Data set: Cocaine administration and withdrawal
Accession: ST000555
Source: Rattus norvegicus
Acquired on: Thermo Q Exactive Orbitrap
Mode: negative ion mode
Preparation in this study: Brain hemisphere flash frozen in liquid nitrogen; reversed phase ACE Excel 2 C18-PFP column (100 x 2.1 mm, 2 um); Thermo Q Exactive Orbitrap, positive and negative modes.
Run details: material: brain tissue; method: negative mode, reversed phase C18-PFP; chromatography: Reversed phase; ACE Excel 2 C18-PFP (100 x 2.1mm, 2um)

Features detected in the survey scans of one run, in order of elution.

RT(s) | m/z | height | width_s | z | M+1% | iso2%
358 | 919.3 | 1.6e4 | 3 | - | - | -
358 | 791.5 | 1.5e4 | 16 | - | - | -
358 | 259.3 | 1.3e4 | 4 | - | - | -
358 | 967.8 | 1.3e4 | 2 | - | - | -
358 | 205.1 | 9.5e3 | 2 | - | - | -
358 | 491.1 | 8.1e3 | 4 | - | - | -
358 | 921.9 | 5.8e3 | 3 | 1 | 74 | -
358 | 325.4 | 3.1e4 | 2 | - | - | -
358 | 978.6 | 2.8e4 | 2 | - | - | -
358 | 896.4 | 2.7e4 | 4 | - | - | -
358 | 519.5 | 2.1e4 | 7 | - | - | -
358 | 185.1 | 2.1e4 | 4 | - | - | -
358 | 980.9 | 1.9e4 | 3 | - | - | -
358 | 976.2 | 1.6e4 | 4 | - | - | -
358 | 600.7 | 1.5e4 | 3 | - | - | -
358 | 805.6 | 1.4e4 | 7 | - | - | -
358 | 906.4 | 1.3e4 | 3 | - | - | -
358 | 764.5 | 1.2e4 | 4 | - | - | -
358 | 798.0 | 1.1e4 | 4 | - | - | -
358 | 652.4 | 1.1e4 | 2 | - | - | -
358 | 744.4 | 1.0e4 | 5 | - | - | -
358 | 524.5 | 9.6e3 | 3 | - | - | -
358 | 203.1 | 9.6e3 | 8 | - | - | -
358 | 835.5 | 9.3e3 | 4 | - | - | -
358 | 715.5 | 7.5e3 | 5 | - | - | -
359 | 789.6 | 3.9e4 | 6 | - | - | -
359 | 979.6 | 3.7e4 | 2 | - | - | -
359 | 373.4 | 3.2e4 | 3 | - | - | -
359 | 903.1 | 3.0e4 | 2 | - | - | -
359 | 956.4 | 2.9e4 | 4 | - | - | -
359 | 404.4 | 2.8e4 | 5 | - | - | -
359 | 773.6 | 2.7e4 | 15 | 1 | 67 | -
359 | 375.2 | 2.4e4 | 4 | - | - | -
359 | 455.2 | 2.4e4 | 2 | 1 | 28 | -
359 | 701.7 | 2.4e4 | 3 | - | - | -
359 | 521.8 | 2.3e4 | 1 | - | - | -
359 | 336.4 | 1.6e4 | 4 | - | - | -
359 | 245.3 | 1.4e4 | 4 | - | - | -
359 | 522.6 | 1.4e4 | 3 | - | - | -
359 | 606.0 | 1.4e4 | 5 | - | - | -
359 | 641.5 | 1.3e4 | 3 | - | - | -
359 | 838.7 | 1.2e4 | 11 | - | - | -
359 | 793.3 | 1.1e4 | 4 | - | - | -
359 | 825.4 | 1.0e4 | 4 | - | - | -
359 | 751.7 | 9.8e3 | 3 | - | - | -
359 | 794.2 | 9.4e3 | 2 | - | - | -
359 | 724.1 | 9.2e3 | 3 | - | - | -
359 | 971.0 | 9.1e3 | 5 | - | - | -
359 | 493.6 | 9.0e3 | 2 | - | - | -
359 | 840.2 | 8.3e3 | 4 | - | - | -
359 | 494.7 | 7.2e3 | 2 | - | - | -
359 | 699.6 | 7.0e3 | 7 | - | - | -
359 | 161.1 | 6.9e3 | 6 | - | - | -
359 | 439.9 | 6.4e3 | 3 | - | - | -
359 | 472.3 | 5.9e3 | 3 | - | - | -
359 | 886.6 | 5.2e4 | 2 | - | - | -
359 | 273.3 | 4.8e4 | 2 | 1 | 14 | -
359 | 335.3 | 4.0e4 | 2 | - | - | -
359 | 406.4 | 3.8e4 | 2 | - | - | -
359 | 674.6 | 3.6e4 | 3 | - | - | -
359 | 930.4 | 3.0e4 | 5 | - | - | -
359 | 691.5 | 2.6e4 | 4 | - | - | -
359 | 826.7 | 2.3e4 | 2 | - | - | -
359 | 898.0 | 2.1e4 | 5 | - | - | -
359 | 257.3 | 1.9e4 | 3 | - | - | -
359 | 920.6 | 1.8e4 | 3 | - | - | -
359 | 884.0 | 1.6e4 | 5 | 1 | 51 | -
359 | 474.9 | 1.6e4 | 3 | - | - | -
359 | 720.6 | 1.5e4 | 5 | - | - | -
359 | 745.3 | 1.3e4 | 2 | - | - | -
359 | 189.1 | 1.3e4 | 4 | - | - | -
359 | 810.7 | 1.3e4 | 5 | - | - | -
359 | 732.4 | 1.2e4 | 4 | - | - | -
359 | 295.3 | 1.2e4 | 3 | - | - | -
359 | 193.3 | 1.1e4 | 3 | - | - | -
359 | 865.5 | 1.1e4 | 3 | - | - | -
359 | 729.5 | 1.1e4 | 6 | - | - | -
359 | 816.8 | 1.0e4 | 1 | - | - | -
359 | 705.6 | 9.8e3 | 14 | - | - | -
359 | 830.5 | 9.6e3 | 5 | - | - | -
359 | 804.6 | 9.6e3 | 4 | - | - | -
359 | 167.0 | 9.5e3 | 9 | - | - | -
359 | 381.4 | 8.6e3 | 14 | - | - | -
360 | 692.5 | 3.9e4 | 3 | - | - | -
360 | 418.3 | 3.8e4 | 4 | - | - | -
360 | 441.2 | 3.6e4 | 2 | - | - | -
360 | 374.5 | 2.7e4 | 4 | - | - | -
360 | 437.0 | 2.7e4 | 3 | - | - | -
360 | 834.7 | 2.4e4 | 3 | - | - | -
360 | 678.6 | 2.4e4 | 2 | 1 | 61 | -
360 | 438.2 | 2.4e4 | 3 | - | - | -
360 | 473.4 | 2.1e4 | 5 | 1 | 51 | -
360 | 710.2 | 2.0e4 | 3 | - | - | -
360 | 129.0 | 2.0e4 | 6 | - | - | -
360 | 689.7 | 1.9e4 | 5 | - | - | -
360 | 763.6 | 1.7e4 | 5 | - | - | -
360 | 315.2 | 1.5e4 | 3 | - | - | -
360 | 753.9 | 1.5e4 | 2 | - | - | -
360 | 465.8 | 1.5e4 | 2 | - | - | -
360 | 853.7 | 1.5e4 | 7 | - | - | -
360 | 822.6 | 1.5e4 | 9 | - | - | -
360 | 893.6 | 1.4e4 | 4 | - | - | -
360 | 694.4 | 1.4e4 | 4 | - | - | -
360 | 914.5 | 1.3e4 | 3 | - | - | -
360 | 449.4 | 1.2e4 | 3 | - | - | -
360 | 135.1 | 1.2e4 | 3 | - | - | -
360 | 937.3 | 1.2e4 | 1 | - | - | -
360 | 944.2 | 1.2e4 | 11 | - | - | -
360 | 745.7 | 1.1e4 | 3 | - | - | -
360 | 682.4 | 1.1e4 | 3 | - | - | -
360 | 489.6 | 9.9e3 | 3 | - | - | -
360 | 842.4 | 9.5e3 | 2 | - | - | -
360 | 219.3 | 9.1e3 | 6 | - | - | -
360 | 994.2 | 8.7e3 | 4 | - | - | -
360 | 802.6 | 7.9e3 | 3 | - | - | -
360 | 908.3 | 7.4e3 | 2 | - | - | -
360 | 739.8 | 6.5e3 | 4 | - | - | -
360 | 396.4 | 4.4e4 | 2 | - | - | -
360 | 869.2 | 2.5e4 | 2 | - | - | -
360 | 990.1 | 2.4e4 | 2 | 1 | 57 | -
360 | 677.7 | 1.5e4 | 3 | - | - | -
360 | 441.9 | 1.5e4 | 3 | - | - | -
360 | 588.6 | 1.4e4 | 2 | - | - | -
360 | 520.6 | 1.2e4 | 5 | - | - | -
360 | 461.3 | 1.2e4 | 5 | - | - | -
360 | 925.7 | 1.0e4 | 3 | - | - | -
360 | 553.6 | 9.8e3 | 3 | - | - | -
360 | 187.1 | 9.0e3 | 11 | - | - | -
360 | 591.0 | 8.3e3 | 2 | - | - | -
360 | 457.4 | 8.2e3 | 6 | - | - | -
360 | 829.5 | 7.5e3 | 5 | - | - | -
360 | 270.2 | 5.8e3 | 3 | - | - | -
360 | 625.3 | 2.9e4 | 7 | - | - | -
360 | 898.4 | 2.8e4 | 4 | - | - | -
360 | 859.8 | 2.0e4 | 2 | - | - | -
360 | 762.7 | 1.8e4 | 3 | - | - | -
360 | 675.4 | 1.5e4 | 5 | - | - | -
360 | 811.7 | 1.4e4 | 5 | - | - | -
360 | 348.5 | 1.2e4 | 1 | - | - | -
360 | 231.3 | 1.1e4 | 6 | - | - | -
360 | 275.3 | 1.0e4 | 1 | - | - | -
360 | 788.6 | 9.6e3 | 3 | - | - | -
360 | 571.1 | 7.3e3 | 3 | - | - | -
361 | 709.4 | 2.0e4 | 3 | - | - | -
361 | 675.8 | 1.9e4 | 13 | - | - | -
361 | 693.5 | 1.5e4 | 8 | - | - | -
361 | 639.8 | 1.3e4 | 5 | - | - | -
361 | 261.4 | 1.1e4 | 3 | - | - | -
361 | 986.1 | 1.0e4 | 2 | - | - | -
361 | 87.1 | 7.8e3 | 5 | - | - | -
361 | 683.0 | 7.6e3 | 4 | - | - | -
361 | 603.8 | 5.4e4 | 3 | 1 | 49 | -
361 | 889.3 | 3.4e4 | 5 | - | - | -
361 | 852.6 | 2.4e4 | 3 | - | - | -
361 | 452.3 | 1.7e4 | 5 | - | - | -
361 | 364.5 | 1.7e4 | 5 | - | - | -
361 | 633.5 | 1.5e4 | 3 | - | - | -
361 | 498.3 | 1.2e4 | 3 | 1 | 35 | -
361 | 903.7 | 1.2e4 | 3 | - | - | -
361 | 655.0 | 1.2e4 | 5 | - | - | -
361 | 585.1 | 1.0e4 | 3 | - | - | -
361 | 385.4 | 9.6e3 | 2 | - | - | -
361 | 984.1 | 9.3e3 | 3 | - | - | -
361 | 686.5 | 8.8e3 | 3 | - | - | -
361 | 503.4 | 7.6e3 | 4 | - | - | -
362 | 363.5 | 3.0e4 | 3 | - | - | -
362 | 267.3 | 2.7e4 | 3 | - | - | -
362 | 667.4 | 2.7e4 | 5 | 1 | 32 | -
362 | 706.3 | 2.2e4 | 3 | - | - | -
362 | 631.8 | 2.1e4 | 4 | - | - | -
362 | 617.8 | 1.2e4 | 3 | - | - | -
362 | 606.8 | 8.1e3 | 4 | - | - | -
362 | 792.0 | 8.0e3 | 3 | - | - | -
362 | 703.4 | 7.9e3 | 5 | - | - | -
362 | 670.4 | 6.8e3 | 2 | - | - | -
362 | 706.8 | 2.6e4 | 6 | 1 | 58 | -
362 | 89.0 | 2.1e4 | 4 | - | - | -
362 | 473.3 | 1.7e4 | 5 | - | - | -
362 | 681.0 | 1.5e4 | 1 | - | - | -
362 | 616.4 | 1.5e4 | 3 | - | - | -
362 | 743.4 | 1.3e4 | 13 | - | - | -
362 | 716.4 | 1.1e4 | 2 | - | - | -
362 | 698.8 | 9.7e3 | 5 | - | - | -
362 | 856.5 | 6.9e3 | 6 | - | - | -
362 | 866.4 | 6.6e3 | 3 | - | - | -
363 | 807.6 | 2.1e4 | 6 | - | - | -
363 | 864.7 | 1.6e4 | 3 | - | - | -
363 | 199.1 | 1.5e4 | 8 | - | - | -
363 | 938.5 | 1.4e4 | 4 | - | - | -
363 | 815.9 | 1.3e4 | 3 | - | - | -
363 | 379.1 | 1.3e4 | 2 | - | - | -
363 | 428.9 | 1.0e4 | 4 | - | - | -
363 | 590.6 | 8.7e3 | 2 | - | - | -
363 | 741.6 | 8.0e3 | 3 | - | - | -
363 | 578.1 | 8.0e3 | 4 | - | - | -
363 | 570.2 | 6.5e3 | 2 | - | - | -
363 | 589.6 | 6.1e3 | 5 | - | - | -
363 | 854.6 | 1.9e4 | 13 | - | - | -
363 | 953.8 | 1.7e4 | 5 | - | - | -
363 | 835.9 | 1.5e4 | 3 | - | - | -
363 | 891.6 | 1.4e4 | 3 | - | - | -
363 | 932.7 | 1.3e4 | 6 | - | - | -
363 | 291.3 | 1.2e4 | 2 | - | - | -
363 | 924.2 | 9.9e3 | 8 | - | - | -
363 | 990.6 | 9.7e3 | 4 | - | - | -
363 | 197.1 | 7.9e3 | 6 | - | - | -
363 | 779.5 | 6.8e3 | 3 | - | - | -
363 | 970.1 | 6.5e3 | 4 | - | - | -
363 | 923.2 | 6.4e3 | 4 | - | - | -
363 | 731.8 | 1.6e4 | 5 | 1 | 42 | -
363 | 823.6 | 1.3e4 | 13 | - | - | -
363 | 883.7 | 8.7e3 | 4 | - | - | -
363 | 919.6 | 8.6e3 | 4 | - | - | -
363 | 941.1 | 7.5e3 | 6 | - | - | -
363 | 641.5 | 7.3e3 | 2 | - | - | -
363 | 605.8 | 6.6e3 | 10 | - | - | -
363 | 550.7 | 5.8e3 | 4 | - | - | -
364 | 821.5 | 2.1e4 | 8 | 1 | 58 | -
364 | 808.6 | 1.2e4 | 6 | - | - | -
364 | 328.3 | 1.2e4 | 2 | - | - | -
364 | 201.1 | 6.9e3 | 23 | - | - | -
364 | 942.4 | 6.4e3 | 7 | - | - | -
364 | 735.6 | 6.2e3 | 3 | - | - | -
364 | 563.3 | 5.9e3 | 3 | - | - | -
364 | 783.7 | 5.8e3 | 11 | - | - | -
364 | 627.5 | 5.8e3 | 6 | - | - | -
364 | 903.3 | 3.6e4 | 3 | - | - | -
364 | 731.5 | 2.0e4 | 8 | - | - | -
364 | 569.8 | 1.6e4 | 1 | - | - | -
364 | 793.8 | 1.5e4 | 4 | - | - | -
364 | 805.4 | 1.3e4 | 13 | - | - | -
364 | 998.7 | 1.3e4 | 3 | - | - | -
364 | 819.7 | 1.2e4 | 2 | - | - | -
364 | 507.5 | 1.2e4 | 2 | - | - | -
364 | 974.9 | 1.1e4 | 3 | - | - | -
364 | 749.1 | 1.1e4 | 3 | - | - | -
364 | 477.5 | 1.1e4 | 4 | - | - | -
364 | 966.5 | 1.1e4 | 3 | - | - | -
364 | 577.1 | 9.8e3 | 3 | - | - | -
364 | 988.7 | 9.1e3 | 2 | - | - | -
364 | 752.6 | 9.1e3 | 3 | - | - | -
364 | 927.4 | 8.4e3 | 6 | - | - | -
364 | 573.4 | 7.7e3 | 4 | - | - | -
364 | 837.4 | 7.2e3 | 4 | - | - | -
364 | 423.4 | 5.7e3 | 4 | - | - | -
365 | 657.5 | 5.2e4 | 5 | - | - | -
365 | 429.4 | 3.9e4 | 8 | 1 | 42 | -
365 | 952.8 | 2.6e4 | 12 | - | - | -
365 | 897.1 | 2.4e4 | 14 | - | - | -
365 | 327.3 | 2.2e4 | 3 | - | - | -
365 | 917.0 | 2.0e4 | 5 | - | - | -
365 | 506.4 | 1.9e4 | 3 | - | - | -
365 | 782.0 | 1.7e4 | 4 | 1 | 36 | -
365 | 736.6 | 1.6e4 | 4 | 1 | 40 | -
365 | 954.9 | 1.5e4 | 9 | - | - | -
365 | 914.2 | 1.3e4 | 3 | - | - | -
365 | 959.2 | 1.2e4 | 5 | - | - | -
365 | 898.5 | 1.1e4 | 3 | - | - | -
365 | 811.3 | 1.0e4 | 4 | - | - | -
365 | 990.2 | 9.1e3 | 4 | - | - | -
365 | 478.6 | 8.4e3 | 4 | - | - | -
365 | 786.6 | 8.1e3 | 8 | - | - | -
365 | 980.6 | 8.0e3 | 2 | - | - | -
365 | 879.1 | 7.9e3 | 4 | - | - | -
365 | 250.2 | 7.9e3 | 2 | - | - | -
365 | 934.3 | 6.8e3 | 13 | - | - | -
365 | 740.5 | 6.7e3 | 4 | - | - | -
365 | 623.7 | 6.6e3 | 4 | - | - | -
365 | 771.9 | 6.1e3 | 4 | - | - | -
365 | 857.4 | 3.0e4 | 6 | - | - | -
365 | 912.5 | 1.8e4 | 5 | 1 | 73 | -
365 | 654.6 | 1.3e4 | 8 | - | - | -
365 | 449.4 | 1.2e4 | 5 | - | - | -
365 | 431.4 | 1.2e4 | 3 | - | - | -
365 | 774.2 | 1.1e4 | 4 | - | - | -
365 | 824.6 | 1.1e4 | 3 | - | - | -
365 | 782.7 | 9.3e3 | 8 | - | - | -
365 | 906.9 | 9.0e3 | 3 | - | - | -
365 | 602.5 | 8.8e3 | 8 | - | - | -
365 | 969.8 | 8.8e3 | 4 | - | - | -
365 | 797.3 | 8.7e3 | 3 | - | - | -
365 | 792.7 | 8.3e3 | 3 | - | - | -
365 | 809.6 | 7.2e3 | 4 | - | - | -
365 | 813.1 | 7.1e3 | 3 | 1 | 82 | -
365 | 452.6 | 6.8e3 | 7 | - | - | -
365 | 755.5 | 6.7e3 | 5 | - | - | -
365 | 401.5 | 6.7e3 | 4 | - | - | -
365 | 577.6 | 6.0e3 | 6 | - | - | -
365 | 527.4 | 3.4e4 | 3 | 1 | 38 | 24
365 | 956.1 | 2.6e4 | 8 | - | - | -
365 | 930.1 | 2.2e4 | 3 | - | - | -
365 | 891.2 | 1.6e4 | 8 | - | - | -
365 | 637.5 | 1.4e4 | 10 | - | - | -
365 | 433.4 | 1.4e4 | 2 | - | - | -
365 | 914.9 | 1.3e4 | 6 | - | - | -
365 | 945.1 | 9.6e3 | 6 | - | - | -
365 | 619.7 | 8.8e3 | 3 | - | - | -
365 | 882.2 | 8.4e3 | 4 | - | - | -
365 | 570.4 | 7.9e3 | 3 | - | - | -
365 | 845.2 | 7.6e3 | 3 | - | - | -
366 | 953.2 | 3.2e4 | 2 | - | - | -
366 | 384.2 | 1.9e4 | 1 | - | - | -
366 | 342.0 | 1.9e4 | 3 | - | - | -
366 | 692.5 | 1.5e4 | 7 | - | - | -
366 | 213.2 | 1.2e4 | 10 | - | - | -
366 | 962.8 | 9.7e3 | 8 | 1 | 64 | -
366 | 899.5 | 9.1e3 | 5 | - | - | -
366 | 205.2 | 8.7e3 | 7 | - | - | -
366 | 361.4 | 8.4e3 | 3 | - | - | -
366 | 893.1 | 6.7e3 | 5 | - | - | -
366 | 636.8 | 6.6e3 | 3 | - | - | -
366 | 105.0 | 6.1e3 | 9 | - | - | -
366 | 488.6 | 5.9e3 | 3 | - | - | -
366 | 351.4 | 5.3e4 | 5 | - | - | -
366 | 384.9 | 4.9e4 | 2 | - | - | -
366 | 340.9 | 4.8e4 | 3 | - | - | -
366 | 885.6 | 3.6e4 | 9 | - | - | -
366 | 305.3 | 3.6e4 | 3 | - | - | -
366 | 957.3 | 3.0e4 | 3 | 1 | 70 | -
366 | 979.3 | 2.5e4 | 2 | - | - | -
366 | 884.1 | 2.2e4 | 5 | - | - | -
366 | 944.7 | 1.6e4 | 5 | - | - | -
366 | 728.7 | 1.4e4 | 5 | - | - | -
366 | 643.0 | 1.3e4 | 2 | - | - | -
366 | 533.5 | 1.3e4 | 4 | - | - | -
366 | 804.2 | 1.1e4 | 6 | - | - | -
366 | 943.6 | 9.0e3 | 2 | - | - | -
366 | 911.6 | 8.6e3 | 3 | - | - | -
366 | 817.6 | 8.5e3 | 3 | - | - | -
366 | 940.3 | 8.4e3 | 3 | - | - | -
366 | 633.9 | 8.0e3 | 5 | - | - | -
366 | 965.4 | 7.9e3 | 3 | - | - | -
366 | 983.8 | 7.5e3 | 3 | - | - | -
366 | 389.1 | 6.8e3 | 7 | - | - | -
366 | 948.3 | 6.1e3 | 10 | - | - | -
366 | 387.1 | 5.8e3 | 3 | - | - | -
367 | 930.9 | 4.0e4 | 3 | 1 | 39 | -
367 | 900.8 | 2.4e4 | 3 | - | - | -
367 | 916.1 | 2.3e4 | 11 | - | - | -
367 | 957.8 | 2.2e4 | 6 | - | - | -
367 | 884.4 | 1.5e4 | 3 | - | - | -
367 | 855.6 | 1.4e4 | 15 | - | - | -
367 | 806.1 | 1.1e4 | 2 | - | - | -
367 | 971.7 | 1.1e4 | 5 | 1 | 53 | -
367 | 828.6 | 1.0e4 | 10 | 1 | 72 | -
367 | 441.2 | 9.4e3 | 2 | - | - | -
367 | 839.9 | 7.9e3 | 3 | - | - | -
367 | 776.6 | 6.8e3 | 14 | - | - | -
367 | 578.9 | 6.8e3 | 6 | - | - | -
367 | 733.8 | 6.1e3 | 7 | - | - | -
367 | 426.4 | 6.1e3 | 3 | - | - | -
367 | 785.7 | 6.1e3 | 8 | - | - | -
367 | 158.1 | 5.7e3 | 2 | - | - | -
367 | 716.5 | 1.9e4 | 3 | - | - | -
367 | 845.8 | 1.1e4 | 3 | - | - | -
367 | 908.0 | 1.0e4 | 3 | - | - | -
367 | 838.5 | 9.3e3 | 3 | - | - | -
367 | 975.0 | 9.0e3 | 5 | - | - | -
367 | 730.5 | 7.9e3 | 4 | - | - | -
367 | 818.7 | 7.7e3 | 4 | - | - | -
367 | 732.7 | 7.6e3 | 8 | - | - | -
367 | 764.9 | 7.6e3 | 2 | - | - | -
367 | 788.6 | 7.0e3 | 2 | - | - | -
367 | 920.1 | 6.7e3 | 9 | - | - | -
367 | 777.4 | 6.7e3 | 5 | - | - | -
367 | 617.2 | 6.6e3 | 2 | - | - | -
367 | 702.6 | 6.3e3 | 5 | - | - | -
367 | 563.6 | 5.7e3 | 6 | - | - | -
368 | 790.3 | 1.6e4 | 4 | - | - | -
368 | 922.9 | 8.0e3 | 3 | - | - | -
368 | 385.9 | 7.8e3 | 5 | - | - | -
368 | 644.6 | 7.4e3 | 3 | - | - | -
368 | 984.2 | 6.2e3 | 5 | - | - | -
368 | 474.6 | 5.8e3 | 5 | - | - | -
368 | 960.0 | 1.4e4 | 3 | - | - | -
368 | 836.8 | 1.2e4 | 4 | 1 | 66 | -
368 | 961.7 | 9.4e3 | 4 | - | - | -
368 | 404.4 | 9.0e3 | 6 | - | - | -
368 | 865.5 | 8.4e3 | 8 | - | - | -
368 | 947.2 | 8.3e3 | 7 | - | - | -
368 | 666.1 | 8.3e3 | 3 | - | - | -
369 | 352.6 | 3.0e4 | 3 | - | - | -
369 | 915.2 | 1.4e4 | 8 | - | - | -
369 | 880.2 | 1.2e4 | 3 | - | - | -
369 | 742.9 | 9.3e3 | 4 | - | - | -
369 | 744.7 | 8.5e3 | 4 | - | - | -
369 | 655.4 | 8.3e3 | 5 | - | - | -
369 | 966.2 | 7.3e3 | 5 | - | - | -
369 | 581.8 | 7.2e3 | 5 | - | - | -
369 | 763.8 | 6.3e3 | 4 | - | - | -
369 | 250.4 | 5.9e3 | 5 | - | - | -
369 | 896.4 | 3.5e4 | 4 | - | - | -
369 | 868.5 | 2.2e4 | 10 | - | - | -
369 | 859.6 | 1.8e4 | 2 | - | - | -
369 | 882.9 | 1.5e4 | 8 | - | - | -
369 | 600.7 | 1.4e4 | 5 | - | - | -
369 | 696.5 | 1.2e4 | 11 | - | - | -
369 | 905.4 | 1.2e4 | 8 | - | - | -
369 | 941.1 | 8.1e3 | 4 | - | - | -
369 | 881.9 | 7.9e3 | 5 | - | - | -
